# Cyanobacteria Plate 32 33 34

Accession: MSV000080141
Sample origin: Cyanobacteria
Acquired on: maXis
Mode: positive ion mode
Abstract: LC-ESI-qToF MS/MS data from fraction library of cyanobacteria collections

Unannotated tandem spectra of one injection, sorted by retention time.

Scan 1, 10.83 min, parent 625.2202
623.4400	36
623.0338	2
622.4382	100
622.0288	4
621.4343	31
496.2967	3
495.2943	2

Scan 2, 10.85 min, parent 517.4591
517.4590	100
515.3666	6
478.3091	6
477.3093	7
338.2823	7
175.0165	11

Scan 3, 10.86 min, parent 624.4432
624.4420	2
622.4379	62
622.0303	2
621.4348	100
495.2953	3

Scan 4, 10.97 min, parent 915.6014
915.6027	88
678.2949	14
677.2960	41
659.2866	17
622.2798	14
609.2643	22
607.2584	10
604.2617	10
592.2651	19
591.2598	100
578.2847	17
563.2688	19
559.2329	12
545.2535	11
536.2408	11
535.2434	10
531.2401	18
520.2410	14
519.2842	14
519.2324	10
518.2286	13
515.3175	11
504.2553	12
503.2527	11
491.2440	11
477.2672	19
476.2636	13
332.2854	10

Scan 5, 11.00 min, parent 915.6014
915.5947	37
912.6910	9
911.6443	9
901.4903	10
678.3010	15
677.2974	35
659.2905	16
627.2816	11
622.2838	16
609.2711	13
592.2606	31
591.2630	100
578.2855	18
563.2672	26
560.2352	12
559.2341	15
549.2487	11
535.2294	16
531.2323	32
521.2211	9
518.2321	19
515.2449	9
506.2656	22
505.2169	9
503.2458	18
491.2454	11
477.2644	32
476.2525	14

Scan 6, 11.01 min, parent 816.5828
816.5840	94
814.7054	14
813.6870	27
813.4594	27
812.6923	18
812.4618	30
800.5551	21
799.5540	22
673.4123	37
655.4084	17
527.3584	15
473.3130	20
402.2189	14
401.2186	17
383.2017	25
328.2564	15
327.2529	85
256.2000	23
255.1948	37
255.1603	12
201.1122	64
184.1052	11
183.1008	40
130.0577	16
129.0547	100
112.0485	11
111.0442	25
101.0584	53

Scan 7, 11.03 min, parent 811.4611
811.4605	100
809.6588	5
808.6659	5
724.6063	5
723.5994	3
722.5836	3
711.5930	5
710.5873	4
684.6013	3
652.5916	3
626.5716	4
626.5220	4
624.5225	3
584.2512	3
583.2633	3
529.2681	3
481.1786	8
473.3095	3
327.2533	7
204.1196	2
183.1041	3
111.0448	3
105.0682	3

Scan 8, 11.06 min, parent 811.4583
811.4594	100
809.6568	11
809.4966	5
808.6519	11
807.6724	7
724.6057	4
722.5800	4
711.5889	4
682.5455	6
680.5497	7
601.5130	4
600.5027	4
559.2601	4
481.1865	11
368.3359	6
327.2564	5
300.2647	5
230.9961	8
201.1111	8
183.0981	6
129.0527	6
111.0426	7

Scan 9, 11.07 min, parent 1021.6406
1021.6406	100
1019.6878	10
1018.6788	7
1017.6901	6
327.2533	12
255.1948	5
201.1110	10
129.0546	10

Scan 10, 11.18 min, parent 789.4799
789.4796	100
787.6708	4
787.6077	3
786.6807	6
785.6686	5
725.5865	3
663.4524	3
459.1931	4
445.2887	3
355.2665	4
354.2716	7
353.2663	37
341.2663	3
331.2824	4
325.2341	5
314.2751	3
313.2750	3
249.0057	11
240.2407	2
230.9930	15
211.2042	3
175.0937	3
149.0204	3
148.1095	2
125.0817	5
124.0875	33
123.0937	7
117.0876	4

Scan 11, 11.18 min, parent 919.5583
919.5591	100
917.5996	22
916.6045	53
915.6002	57
900.5275	7
677.2989	16
660.2879	6
659.2836	13
623.2792	7
593.2595	8
592.2661	26
591.2585	52
589.2368	6
578.2837	12
564.2716	9
563.2661	15
550.2529	8
549.2499	9
536.2489	11
535.2391	8
531.2373	17
518.2302	20
506.2696	9
504.2489	10
503.2383	12
491.2445	8
477.2647	8
254.0973	13

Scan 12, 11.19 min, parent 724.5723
722.6013	5
722.5154	4
721.5032	11
703.4455	8
687.4372	10
686.4404	41
685.4370	100
665.4607	3
664.4587	14
663.4532	21
609.4223	5
607.3945	3
606.2734	3
605.2773	7
551.3307	5
546.2529	4
545.2476	4
497.2695	3
496.2703	14
495.2642	21
440.1992	3
439.2034	6
383.1316	4
105.0701	5

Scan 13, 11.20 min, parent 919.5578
919.5575	100
917.6030	24
916.6025	46
915.5978	53
678.3071	6
677.3005	9
659.2880	6
642.2503	6
623.2789	6
609.2690	8
604.2643	7
592.2668	15
591.2603	27
563.2598	15
559.2346	17
537.2574	8
536.2379	9
535.2303	7
531.2404	10
519.2750	6
518.2311	10
515.3195	11
506.2607	10
504.2484	13
503.2437	10
477.2585	6
452.2217	10
254.0995	8

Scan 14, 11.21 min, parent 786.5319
784.6601	14
784.6007	5
784.4379	7
783.6467	12
783.4285	7
684.5724	8
664.4668	6
663.4484	11
656.5430	5
495.2704	9
438.2223	6
437.2204	31
353.2647	52
333.2933	7
332.2895	10
331.2838	40
314.2744	7
313.2764	17
239.2341	9
230.9918	18
210.0155	8
209.0112	23
190.9998	16
134.0978	6
125.0832	33
124.0871	100
123.0913	15
109.0274	7

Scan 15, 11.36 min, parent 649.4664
649.4661	100
647.5380	5
647.4803	4
646.5840	3
629.4962	3
509.3112	5

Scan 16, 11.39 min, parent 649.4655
649.4650	100
647.5696	3
647.4680	3
646.5733	4
646.5328	4
646.4698	2
524.3347	4
510.3116	3
509.3087	4
356.2811	2
342.2673	3
295.1885	2

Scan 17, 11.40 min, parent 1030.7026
1030.7051	83
415.2203	46
401.2176	41
341.2661	100
328.2566	40
327.2477	60
201.1127	73
130.0645	30
129.0546	54
111.0455	54
101.0582	31

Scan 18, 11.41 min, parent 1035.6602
1035.6609	100
1031.7057	2
1030.7080	3
541.3866	2
495.2996	2
415.2296	3
327.2567	2
255.1976	2
129.0530	5
101.0596	2

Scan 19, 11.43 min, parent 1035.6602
1035.6600	100
1032.7153	3
1031.7123	3
1030.7180	3
342.2699	2
341.2687	4
255.1948	2
183.1037	2

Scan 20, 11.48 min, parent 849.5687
849.5690	100
847.7068	2
847.5553	2
846.6904	3
845.6143	4
811.4731	2
748.5498	2
724.4373	2
610.5329	2
591.2614	3
577.3660	3
570.2101	2
509.3096	2
353.2723	2
341.2665	4
199.1428	2

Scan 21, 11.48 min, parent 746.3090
744.6598	9
744.5113	9
743.6480	11
742.6531	7
628.2256	10
627.2202	34
626.2222	40
625.2200	100
594.1928	10
593.1953	15
576.1851	7
575.1914	8
567.2080	12
566.2051	9
565.4803	7
565.1975	12
564.5126	6
551.1990	7
547.4704	12
521.1844	6
520.1605	6
519.1921	8
469.2769	20
341.2696	7
337.2756	12
313.2737	7
286.2447	7
285.2418	30

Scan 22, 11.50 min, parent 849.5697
849.5673	100
847.7179	3
847.4558	1
846.6953	2
846.6302	2
845.5986	3
845.5352	1
811.4587	1
764.5815	1
725.4335	1
723.4352	3
691.0574	2
608.3064	2
591.2682	1
577.3603	2
563.3467	1
509.3058	2
503.4026	2
342.2724	2
341.2689	3
215.1265	1
191.1552	1
135.1246	1
129.0556	1

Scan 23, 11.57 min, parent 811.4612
811.4620	100
809.6616	6
808.6479	5
807.5608	3
725.5095	3
682.5384	4
600.5181	3
599.5032	3
555.2223	4
499.1973	2
481.1857	10
301.2086	4
252.9774	3

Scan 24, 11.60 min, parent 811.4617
811.4603	100
809.6649	6
808.6590	9
736.6124	3
726.5388	4
710.5848	3
684.5804	3
682.5470	5
655.5614	4
583.2413	3
555.2116	3
499.1934	2
482.2084	7
481.1901	6
301.2118	3
252.9725	5
224.9766	2
129.0498	4

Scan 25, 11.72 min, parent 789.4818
789.4811	100
787.6904	12
787.5580	6
786.6734	15
786.6218	5
786.4946	7
785.6588	6
726.5287	5
725.5185	21
686.5818	5
591.3690	8
489.4116	5
459.1949	5
381.1835	6
379.2485	7
354.2666	14
353.2671	58
325.2329	8
285.2371	11
249.0045	11
230.9951	25
149.0217	11
133.0254	8
124.0891	7
123.0919	6
115.0378	5

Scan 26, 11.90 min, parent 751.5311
751.5339	100
749.5042	21
748.6436	7
748.5318	5
627.2246	5
414.4073	10
209.0103	8

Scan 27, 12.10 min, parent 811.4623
811.4626	100
809.6609	6
808.6633	6
725.5967	4
725.5228	6
684.5746	4
500.4321	4
314.0987	4
209.0120	8

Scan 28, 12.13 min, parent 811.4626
811.4641	100
809.6689	8
809.4374	7
808.6567	11
808.4471	6
725.5211	16
331.2844	8
313.2711	5
283.2610	18
209.0091	8
121.0659	8

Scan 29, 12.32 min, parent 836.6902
836.6824	100
834.6796	36
834.6232	32
834.4786	35
833.4908	41
710.5836	32
509.2166	34
309.2838	30

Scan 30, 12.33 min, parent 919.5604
919.5574	100
917.5667	11
623.2844	19
622.2770	18
609.2718	10
605.2688	10
604.2692	11
592.2703	11
591.2618	27
579.2917	14
578.2902	32
563.2669	28
552.2701	11
551.2657	20
549.2492	16
536.2430	12
535.2671	17
535.2367	18
534.2674	10
531.2405	10
519.2772	21
518.2301	23
507.2732	16
506.2685	24
503.2454	17
491.2448	23
477.2657	26
476.2482	13

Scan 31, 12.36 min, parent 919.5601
919.5591	100
901.5500	7
651.2815	10
622.2790	10
605.2731	6
604.2709	11
591.2610	12
579.2939	9
578.2903	17
564.2688	10
563.2664	23
551.2636	8
549.2501	6
536.2436	8
535.2581	9
534.2639	7
520.2751	7
519.2743	16
518.2332	14
507.2763	9
506.2681	20
505.2603	7
504.2493	7
503.2441	9
491.2439	10
478.2693	6
477.2657	16
448.2258	6

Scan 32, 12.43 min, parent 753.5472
753.5484	100
751.6448	5
751.5314	14
750.6575	7
750.5046	9
423.2678	7
280.2614	5
